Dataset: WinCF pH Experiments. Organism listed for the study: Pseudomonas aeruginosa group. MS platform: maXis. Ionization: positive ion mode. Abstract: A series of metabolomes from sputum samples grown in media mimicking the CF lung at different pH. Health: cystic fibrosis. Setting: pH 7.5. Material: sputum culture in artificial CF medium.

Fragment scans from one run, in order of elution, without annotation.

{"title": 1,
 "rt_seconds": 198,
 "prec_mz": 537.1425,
 "mz_values": [146.055, 205.016, 223.027, 224.030, 226.086, 241.038, 242.042, 259.047, 266.104, 270.163, 356.103, 363.096, 371.078, 372.081, 388.654, 389.090, 390.095, 477.028],
 "intensity_values": [7, 100, 94, 16, 7, 77, 14, 13, 7, 9, 8, 7, 76, 20, 8, 21, 9, 8]}

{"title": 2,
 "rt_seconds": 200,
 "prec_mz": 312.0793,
 "mz_values": [81.042, 121.044, 121.105, 158.107, 188.160, 208.112, 209.066, 227.061, 232.091, 238.040, 238.110, 240.062, 242.053, 251.070, 252.058, 253.065, 254.050, 267.079],
 "intensity_values": [11, 11, 12, 11, 10, 10, 13, 18, 10, 18, 11, 11, 18, 10, 100, 32, 16, 26]}

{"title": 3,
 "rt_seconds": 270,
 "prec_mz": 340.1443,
 "mz_values": [114.030, 128.047, 159.074, 180.068, 191.149, 195.091, 196.092, 207.061, 208.064, 221.015, 223.086, 224.088, 256.860],
 "intensity_values": [4, 4, 5, 13, 6, 5, 5, 5, 5, 5, 100, 13, 4]}

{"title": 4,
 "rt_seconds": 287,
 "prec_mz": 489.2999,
 "mz_values": [57.036, 123.086, 134.063, 169.135, 236.851, 237.105, 247.045, 251.133, 265.107, 273.132, 276.737, 329.185, 368.968, 412.253, 413.303, 470.283, 471.289, 489.300],
 "intensity_values": [25, 37, 33, 25, 35, 28, 42, 41, 25, 29, 26, 27, 29, 25, 37, 40, 41, 100]}

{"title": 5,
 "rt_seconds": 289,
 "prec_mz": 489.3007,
 "mz_values": [179.072, 189.107, 263.033, 265.097, 265.176, 266.105, 266.175, 267.166, 267.198, 270.902, 275.073, 304.160, 325.151, 413.264, 452.277, 470.290, 471.301, 489.303],
 "intensity_values": [19, 22, 21, 24, 32, 20, 19, 19, 19, 25, 19, 25, 20, 40, 22, 24, 30, 100]}

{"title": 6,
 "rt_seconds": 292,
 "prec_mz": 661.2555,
 "mz_values": [112.073, 184.076, 199.141, 229.122, 282.903, 318.938, 418.114, 435.215, 437.194, 438.196, 439.213, 440.247, 458.045, 488.289, 495.256, 504.265, 510.279, 605.084],
 "intensity_values": [11, 10, 11, 11, 12, 12, 13, 12, 100, 28, 11, 12, 13, 17, 11, 17, 16, 12]}

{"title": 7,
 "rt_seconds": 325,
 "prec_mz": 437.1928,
 "mz_values": [125.057, 129.101, 136.084, 141.062, 148.039, 158.995, 226.112, 226.157, 242.056, 244.166, 245.174, 265.981, 282.114, 295.234, 324.138, 389.148, 418.829, 437.193],
 "intensity_values": [8, 9, 9, 11, 9, 9, 11, 11, 11, 16, 8, 9, 9, 13, 11, 10, 11, 100]}

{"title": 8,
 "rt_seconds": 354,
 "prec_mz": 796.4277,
 "mz_values": [156.044, 177.109, 182.792, 208.152, 238.258, 246.140, 247.999, 258.929, 262.894, 279.143, 282.297, 303.229, 304.230, 316.999, 437.193, 458.129, 496.074, 753.575],
 "intensity_values": [11, 10, 9, 10, 9, 9, 12, 12, 9, 9, 10, 100, 23, 9, 19, 9, 9, 9]}

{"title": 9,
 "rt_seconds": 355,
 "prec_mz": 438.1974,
 "mz_values": [149.132, 150.146, 163.041, 172.124, 177.091, 193.039, 217.035, 239.099, 241.197, 303.125, 320.936, 340.256, 350.965, 358.197, 361.133, 375.199, 436.231, 438.198],
 "intensity_values": [17, 25, 18, 21, 22, 26, 25, 22, 32, 26, 21, 22, 24, 22, 21, 27, 20, 100]}

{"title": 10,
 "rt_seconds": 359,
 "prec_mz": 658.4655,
 "mz_values": [86.095, 133.084, 177.107, 191.072, 244.261, 245.174, 245.265, 249.152, 267.289, 287.056, 303.232, 330.919, 343.180, 379.949, 437.195, 438.203, 476.737, 656.336],
 "intensity_values": [12, 11, 10, 10, 100, 13, 20, 10, 13, 10, 11, 16, 12, 10, 21, 14, 12, 11]}

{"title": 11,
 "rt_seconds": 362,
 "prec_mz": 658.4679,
 "mz_values": [164.925, 175.036, 228.021, 244.164, 244.264, 245.266, 265.146, 285.140, 286.895, 305.240, 330.977, 371.163, 427.200, 437.198, 438.202, 459.134, 551.260, 576.106],
 "intensity_values": [8, 9, 9, 10, 100, 18, 8, 9, 10, 8, 9, 8, 9, 23, 14, 9, 9, 9]}

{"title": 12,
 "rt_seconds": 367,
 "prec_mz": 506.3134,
 "mz_values": [119.086, 135.080, 170.109, 183.090, 184.073, 210.079, 211.169, 212.094, 236.093, 295.227, 296.228, 319.193, 329.929, 363.207, 371.228, 491.288, 492.291, 506.314],
 "intensity_values": [12, 24, 13, 12, 13, 60, 12, 53, 30, 25, 12, 13, 13, 37, 16, 29, 14, 100]}

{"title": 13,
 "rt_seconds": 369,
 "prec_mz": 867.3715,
 "mz_values": [437.195, 453.168, 454.172, 455.169, 456.168],
 "intensity_values": [4, 100, 29, 11, 5]}

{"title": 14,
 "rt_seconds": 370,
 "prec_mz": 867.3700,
 "mz_values": [453.167, 454.170, 455.170],
 "intensity_values": [100, 28, 11]}

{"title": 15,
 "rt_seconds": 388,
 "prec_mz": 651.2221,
 "mz_values": [96.045, 101.061, 169.086, 244.950, 327.295, 335.219, 337.104, 337.186, 337.238, 338.108, 339.110, 347.147, 362.415, 407.244, 437.196, 467.289, 509.494, 528.002],
 "intensity_values": [14, 10, 13, 12, 13, 18, 100, 10, 15, 17, 12, 11, 11, 11, 12, 11, 11, 13]}

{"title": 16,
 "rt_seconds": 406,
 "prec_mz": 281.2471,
 "mz_values": [97.096, 105.069, 109.099, 119.083, 120.913, 121.029, 123.113, 130.074, 136.929, 137.116, 149.024, 149.883, 150.028, 167.038, 190.167, 211.102, 233.182, 265.165],
 "intensity_values": [9, 15, 11, 12, 7, 12, 11, 11, 15, 12, 100, 9, 35, 9, 7, 11, 9, 8]}

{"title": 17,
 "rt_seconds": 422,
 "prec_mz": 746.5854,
 "mz_values": [86.095, 120.967, 147.064, 164.932, 184.072, 200.115, 247.245, 267.270, 323.126, 440.181, 445.195, 463.283, 603.531, 605.542, 606.554, 607.554, 696.885, 728.345],
 "intensity_values": [9, 8, 8, 8, 100, 9, 8, 11, 8, 8, 9, 8, 16, 23, 8, 9, 8, 8]}

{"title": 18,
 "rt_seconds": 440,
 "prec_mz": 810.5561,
 "mz_values": [107.083, 120.079, 133.084, 184.074, 231.852, 264.262, 291.229, 317.256, 331.784, 341.304, 422.270, 439.242, 482.323, 550.517, 551.520, 597.184, 605.557, 627.552],
 "intensity_values": [15, 16, 16, 100, 16, 16, 22, 15, 17, 19, 15, 17, 25, 30, 26, 16, 17, 20]}

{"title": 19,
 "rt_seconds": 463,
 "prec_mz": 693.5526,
 "mz_values": [109.100, 147.119, 184.073, 186.074, 215.185, 266.280, 321.233, 326.307, 363.316, 393.288, 394.290, 395.273, 550.516, 551.525, 552.534, 553.532, 554.537, 634.126],
 "intensity_values": [11, 12, 34, 12, 11, 11, 15, 13, 11, 16, 15, 14, 54, 30, 100, 67, 16, 13]}

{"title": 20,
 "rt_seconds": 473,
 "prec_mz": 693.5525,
 "mz_values": [99.114, 116.132, 133.084, 180.184, 184.074, 321.243, 326.304, 373.184, 377.275, 378.278, 393.255, 393.317, 423.272, 550.517, 551.499, 551.528, 552.534, 553.540],
 "intensity_values": [7, 7, 7, 7, 44, 9, 9, 7, 7, 8, 8, 8, 7, 39, 11, 13, 100, 37]}

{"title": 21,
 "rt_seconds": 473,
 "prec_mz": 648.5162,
 "mz_values": [118.088, 184.074, 304.258, 306.272, 321.240, 323.250, 335.221, 347.254, 348.255, 349.236, 350.266, 351.268, 352.266, 418.301, 422.246, 467.375, 499.365, 509.495],
 "intensity_values": [15, 78, 29, 12, 50, 12, 12, 18, 14, 28, 100, 18, 21, 13, 13, 12, 14, 13]}

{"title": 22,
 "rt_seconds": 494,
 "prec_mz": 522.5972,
 "mz_values": [167.087, 184.077, 184.111, 210.185, 211.192, 223.148, 235.202, 241.194, 242.062, 264.262, 266.202, 270.316, 383.352, 392.332, 395.310, 477.411, 491.560, 522.599],
 "intensity_values": [8, 15, 9, 11, 8, 8, 8, 8, 9, 9, 8, 14, 9, 8, 8, 8, 9, 100]}

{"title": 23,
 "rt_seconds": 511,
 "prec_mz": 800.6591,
 "mz_values": [125.001, 184.073, 185.076, 264.268, 265.268, 602.583, 620.599, 621.600, 622.605, 782.650],
 "intensity_values": [4, 100, 6, 24, 4, 14, 9, 8, 4, 7]}

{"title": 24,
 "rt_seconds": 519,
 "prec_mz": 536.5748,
 "mz_values": [104.125, 119.083, 139.123, 146.051, 155.040, 207.124, 258.281, 264.272, 270.337, 271.112, 282.314, 283.280, 354.373, 423.161, 437.302, 454.431, 482.531, 536.574],
 "intensity_values": [10, 10, 14, 10, 10, 11, 10, 30, 13, 11, 10, 10, 14, 11, 10, 10, 10, 100]}

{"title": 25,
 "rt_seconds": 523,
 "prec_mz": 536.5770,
 "mz_values": [85.100, 116.107, 121.112, 140.069, 149.029, 166.091, 184.073, 252.270, 256.138, 264.268, 285.299, 325.281, 341.345, 355.388, 397.369, 398.374, 479.154, 536.577],
 "intensity_values": [9, 8, 9, 11, 8, 10, 8, 10, 8, 16, 8, 8, 10, 10, 28, 18, 8, 100]}

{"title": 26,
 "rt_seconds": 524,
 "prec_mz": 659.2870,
 "mz_values": [135.117, 184.068, 256.259, 264.267, 280.261, 303.028, 319.255, 358.275, 502.498, 503.492, 520.512, 521.507, 582.242, 583.244, 638.307, 638.379, 639.317, 659.285],
 "intensity_values": [10, 14, 10, 16, 17, 9, 12, 9, 23, 13, 19, 19, 16, 23, 17, 10, 12, 100]}

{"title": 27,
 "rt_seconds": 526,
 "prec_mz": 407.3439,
 "mz_values": [83.088, 153.091, 184.072, 202.123, 224.135, 254.192, 264.270, 277.122, 299.227, 305.250, 307.146, 324.264, 332.908, 349.094, 349.132, 377.385, 405.293, 407.343],
 "intensity_values": [7, 6, 25, 6, 6, 6, 14, 6, 8, 6, 7, 6, 6, 6, 6, 6, 28, 100]}

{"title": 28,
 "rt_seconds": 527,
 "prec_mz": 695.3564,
 "mz_values": [184.071, 389.337, 393.086, 517.693, 525.171, 534.519, 550.512, 551.509, 552.537, 552.636, 553.540, 554.543, 581.244, 582.244, 637.312, 638.313, 659.283, 693.526],
 "intensity_values": [35, 10, 13, 12, 15, 11, 19, 10, 100, 10, 42, 21, 77, 28, 31, 14, 29, 9]}

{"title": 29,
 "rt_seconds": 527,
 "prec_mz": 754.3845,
 "mz_values": [95.085, 100.076, 118.085, 121.096, 125.000, 175.147, 184.073, 186.079, 204.084, 264.268, 361.270, 363.287, 389.305, 397.375, 466.529, 496.330, 613.554, 637.297],
 "intensity_values": [5, 4, 18, 5, 5, 5, 100, 5, 8, 6, 9, 15, 6, 6, 5, 5, 4, 6]}

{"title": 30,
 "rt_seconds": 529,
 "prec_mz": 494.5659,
 "mz_values": [113.070, 121.103, 132.953, 140.071, 154.125, 170.093, 188.122, 191.110, 215.098, 228.195, 337.171, 365.159, 370.267, 425.351, 491.705, 492.560, 492.821, 494.566],
 "intensity_values": [4, 4, 4, 6, 3, 4, 3, 5, 4, 4, 4, 4, 4, 4, 4, 4, 4, 100]}

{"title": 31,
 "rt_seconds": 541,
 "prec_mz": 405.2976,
 "mz_values": [107.087, 111.080, 118.094, 119.084, 122.056, 129.095, 135.115, 144.843, 165.094, 207.056, 209.126, 225.095, 264.267, 265.308, 321.240, 367.305, 403.324, 403.385],
 "intensity_values": [59, 58, 50, 100, 53, 58, 52, 59, 59, 57, 58, 51, 53, 54, 63, 58, 50, 49]}

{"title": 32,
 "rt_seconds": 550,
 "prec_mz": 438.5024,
 "mz_values": [115.072, 118.085, 131.083, 140.069, 151.120, 184.071, 193.120, 203.151, 227.201, 228.246, 283.200, 303.142, 325.309, 369.319, 397.316, 421.976, 436.389, 438.503],
 "intensity_values": [12, 12, 10, 29, 13, 19, 10, 11, 12, 10, 11, 10, 11, 12, 10, 11, 10, 100]}

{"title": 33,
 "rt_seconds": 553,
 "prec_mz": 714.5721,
 "mz_values": [51.932, 133.084, 144.069, 169.164, 184.073, 264.272, 265.254, 271.246, 339.297, 349.289, 447.336, 494.566, 570.493, 573.499, 575.503, 577.521, 675.265, 691.606],
 "intensity_values": [10, 15, 10, 11, 100, 10, 10, 10, 12, 9, 10, 10, 12, 12, 19, 33, 12, 10]}

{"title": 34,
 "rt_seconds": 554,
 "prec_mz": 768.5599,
 "mz_values": [91.054, 105.068, 180.910, 184.073, 185.078, 203.181, 260.165, 311.302, 341.304, 403.316, 466.537, 508.552, 625.524, 627.535, 628.538, 629.545, 630.558, 709.523],
 "intensity_values": [5, 8, 5, 100, 6, 5, 5, 5, 8, 7, 4, 5, 6, 28, 14, 5, 6, 5]}

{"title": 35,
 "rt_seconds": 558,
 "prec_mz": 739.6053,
 "mz_values": [79.052, 111.124, 119.086, 123.120, 184.074, 239.239, 306.284, 311.204, 313.274, 336.228, 381.298, 382.300, 412.294, 426.464, 599.501, 600.512, 603.534, 604.635],
 "intensity_values": [5, 6, 11, 5, 64, 6, 5, 6, 7, 6, 100, 19, 5, 6, 23, 12, 7, 5]}

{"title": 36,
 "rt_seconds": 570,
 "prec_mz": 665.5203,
 "mz_values": [97.080, 163.118, 173.038, 186.075, 264.270, 268.275, 270.249, 286.313, 287.232, 309.285, 326.305, 522.488, 523.480, 524.502, 525.507, 526.504, 651.940, 665.530],
 "intensity_values": [11, 12, 12, 23, 18, 13, 15, 10, 10, 10, 12, 64, 59, 100, 54, 12, 11, 16]}

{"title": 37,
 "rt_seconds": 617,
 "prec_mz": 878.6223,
 "mz_values": [184.071, 189.107, 264.269, 265.273, 482.528, 494.563, 518.492, 519.500, 520.504, 522.591, 536.502, 537.503, 577.511, 689.647, 698.544, 699.566, 860.615, 876.671],
 "intensity_values": [47, 12, 63, 18, 23, 16, 39, 17, 16, 12, 100, 29, 26, 20, 19, 17, 23, 13]}

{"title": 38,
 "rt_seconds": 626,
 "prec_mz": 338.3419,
 "mz_values": [82.063, 95.046, 95.084, 97.099, 99.064, 121.096, 126.086, 131.058, 132.077, 142.123, 221.015, 228.110, 270.282, 288.239, 296.150, 297.163, 336.269, 338.341],
 "intensity_values": [8, 9, 8, 7, 9, 8, 11, 7, 8, 8, 8, 7, 7, 7, 7, 7, 7, 100]}

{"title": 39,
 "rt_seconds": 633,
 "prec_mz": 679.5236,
 "mz_values": [110.103, 117.999, 184.071, 252.259, 292.299, 293.303, 312.298, 454.291, 494.526, 536.504, 537.489, 538.502, 538.590, 539.491, 539.532, 540.499, 634.477, 677.643],
 "intensity_values": [9, 9, 18, 10, 15, 9, 9, 9, 9, 38, 100, 34, 12, 17, 9, 9, 9, 9]}

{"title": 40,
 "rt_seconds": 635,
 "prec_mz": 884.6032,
 "mz_values": [133.084, 184.072, 204.136, 207.992, 227.197, 275.195, 291.180, 305.980, 360.287, 522.599, 627.525, 761.574, 835.665, 879.930, 881.475, 882.549, 882.742, 884.604],
 "intensity_values": [9, 25, 10, 14, 13, 12, 9, 29, 11, 14, 10, 11, 10, 9, 14, 13, 12, 100]}

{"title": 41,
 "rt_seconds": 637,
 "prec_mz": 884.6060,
 "mz_values": [132.100, 171.109, 184.073, 227.106, 227.201, 228.222, 283.267, 305.981, 306.022, 335.178, 367.222, 602.915, 627.532, 740.526, 758.584, 881.724, 882.730, 884.607],
 "intensity_values": [5, 5, 25, 6, 22, 7, 8, 22, 7, 6, 6, 5, 10, 5, 6, 6, 7, 100]}

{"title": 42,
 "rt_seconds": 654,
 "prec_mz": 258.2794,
 "mz_values": [94.076, 108.077, 109.075, 118.105, 133.061, 146.059, 146.099, 147.067, 156.047, 157.071, 174.075, 175.063, 188.071, 188.122, 202.089, 218.152, 225.065, 227.100],
 "intensity_values": [13, 15, 15, 17, 16, 29, 15, 24, 13, 14, 15, 100, 49, 16, 15, 18, 13, 15]}

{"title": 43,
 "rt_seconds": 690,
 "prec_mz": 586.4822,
 "mz_values": [109.104, 133.089, 135.094, 166.096, 201.157, 244.219, 282.274, 289.290, 308.295, 312.301, 324.315, 457.024, 541.613, 543.442, 583.546, 584.380, 584.491, 586.482],
 "intensity_values": [9, 8, 11, 9, 8, 8, 8, 8, 22, 8, 8, 8, 8, 11, 8, 15, 8, 100]}

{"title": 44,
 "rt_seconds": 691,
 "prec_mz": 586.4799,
 "mz_values": [116.036, 124.093, 177.112, 177.168, 178.969, 218.117, 254.213, 282.316, 308.293, 312.289, 313.300, 334.197, 371.222, 471.060, 584.288, 584.546, 584.617, 586.480],
 "intensity_values": [9, 9, 10, 10, 10, 9, 9, 9, 16, 10, 8, 18, 9, 9, 8, 12, 9, 100]}

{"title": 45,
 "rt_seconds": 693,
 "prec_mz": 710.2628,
 "mz_values": [120.966, 184.072, 185.116, 307.104, 333.073, 577.511, 577.540, 605.543, 616.718, 653.204, 667.237, 668.239, 669.237, 670.245, 707.539, 708.526, 708.572, 708.640],
 "intensity_values": [15, 41, 16, 31, 16, 17, 16, 15, 16, 16, 100, 36, 69, 53, 18, 15, 23, 24]}

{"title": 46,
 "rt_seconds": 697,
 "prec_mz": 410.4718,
 "mz_values": [98.982, 113.026, 116.052, 116.083, 127.070, 139.118, 179.153, 184.071, 191.176, 199.037, 228.225, 242.288, 251.171, 275.239, 284.296, 297.345, 348.307, 410.474],
 "intensity_values": [11, 11, 10, 12, 9, 10, 9, 12, 9, 9, 9, 9, 10, 9, 16, 9, 10, 100]}

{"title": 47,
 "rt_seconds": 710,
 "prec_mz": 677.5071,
 "mz_values": [145.060, 175.154, 184.072, 209.168, 210.086, 264.270, 282.280, 292.299, 310.316, 536.493, 536.525, 590.470, 607.400, 615.495, 616.566, 674.654, 675.578, 677.509],
 "intensity_values": [18, 13, 32, 15, 13, 15, 15, 25, 12, 19, 13, 23, 15, 13, 16, 19, 18, 100]}

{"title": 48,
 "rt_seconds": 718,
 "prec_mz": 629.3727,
 "mz_values": [48.926, 131.090, 166.096, 189.118, 232.136, 236.063, 251.246, 261.224, 269.188, 313.277, 505.478, 522.621, 530.426, 536.606, 610.538, 626.665, 627.519, 629.371],
 "intensity_values": [16, 13, 13, 15, 14, 18, 13, 14, 16, 22, 15, 17, 14, 14, 13, 13, 14, 100]}

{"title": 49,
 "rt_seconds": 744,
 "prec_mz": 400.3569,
 "mz_values": [91.051, 98.986, 109.100, 124.086, 163.107, 172.137, 215.110, 219.176, 233.101, 281.217, 297.294, 337.303, 360.129, 360.186, 380.318, 384.338, 385.331, 400.356],
 "intensity_values": [6, 7, 6, 5, 6, 7, 6, 6, 5, 5, 6, 5, 6, 5, 5, 5, 13, 100]}

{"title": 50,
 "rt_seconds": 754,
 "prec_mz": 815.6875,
 "mz_values": [112.123, 130.165, 184.073, 184.101, 186.076, 236.117, 252.269, 264.267, 371.371, 616.600, 617.597, 618.612, 634.615, 635.614, 675.621, 796.660, 812.797, 815.686],
 "intensity_values": [5, 5, 100, 7, 7, 5, 6, 8, 7, 14, 6, 5, 6, 5, 5, 5, 5, 9]}

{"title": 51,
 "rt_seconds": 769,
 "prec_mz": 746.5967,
 "mz_values": [125.070, 125.088, 133.091, 184.073, 185.077, 209.155, 367.329, 495.583, 603.531, 604.544, 605.550, 605.633, 606.555, 607.395, 742.580, 743.797, 744.556, 746.601],
 "intensity_values": [10, 10, 10, 100, 21, 16, 10, 10, 29, 22, 82, 10, 37, 10, 16, 11, 17, 43]}

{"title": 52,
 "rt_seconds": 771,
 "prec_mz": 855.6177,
 "mz_values": [137.132, 162.958, 194.089, 215.119, 224.076, 239.238, 260.159, 291.208, 297.239, 313.267, 350.176, 483.401, 498.406, 676.658, 794.605, 838.718, 853.596, 855.618],
 "intensity_values": [13, 14, 20, 13, 15, 14, 27, 14, 16, 17, 14, 16, 17, 22, 17, 17, 14, 100]}

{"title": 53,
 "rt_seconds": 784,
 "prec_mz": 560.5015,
 "mz_values": [86.095, 94.062, 115.111, 124.085, 173.135, 254.220, 293.266, 306.292, 308.299, 342.297, 360.215, 389.349, 425.782, 502.456, 534.599, 543.507, 557.495, 560.501],
 "intensity_values": [1, 1, 1, 1, 2, 1, 1, 1, 1, 1, 1, 2, 1, 1, 1, 1, 1, 100]}

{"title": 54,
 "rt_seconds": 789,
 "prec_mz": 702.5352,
 "mz_values": [93.070, 95.084, 109.096, 166.097, 184.072, 236.099, 279.265, 339.289, 340.291, 364.259, 365.266, 561.481, 563.505, 564.538, 565.522, 658.476, 700.492, 700.646],
 "intensity_values": [20, 20, 14, 25, 91, 14, 19, 100, 21, 34, 14, 47, 22, 18, 39, 13, 13, 15]}

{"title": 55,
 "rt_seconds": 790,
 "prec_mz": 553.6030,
 "mz_values": [311.295, 508.546, 509.548, 510.555, 550.619, 551.582, 551.633],
 "intensity_values": [6, 100, 35, 14, 8, 5, 8]}

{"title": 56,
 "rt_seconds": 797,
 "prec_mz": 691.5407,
 "mz_values": [85.102, 95.083, 154.027, 184.074, 186.076, 204.089, 225.134, 243.162, 284.308, 310.286, 532.517, 546.362, 550.518, 551.524, 551.639, 552.536, 553.538, 689.560],
 "intensity_values": [11, 11, 12, 51, 11, 12, 10, 11, 14, 12, 19, 11, 100, 42, 10, 50, 15, 13]}

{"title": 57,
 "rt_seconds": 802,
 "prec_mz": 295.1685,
 "mz_values": [93.045, 115.978, 117.960, 117.980, 133.071, 135.971, 152.897, 174.107, 176.903, 180.058, 213.114, 213.866, 221.894, 227.100, 235.183, 237.108, 252.152, 295.169],
 "intensity_values": [12, 11, 11, 13, 10, 12, 11, 14, 12, 11, 100, 11, 11, 11, 12, 22, 13, 11]}
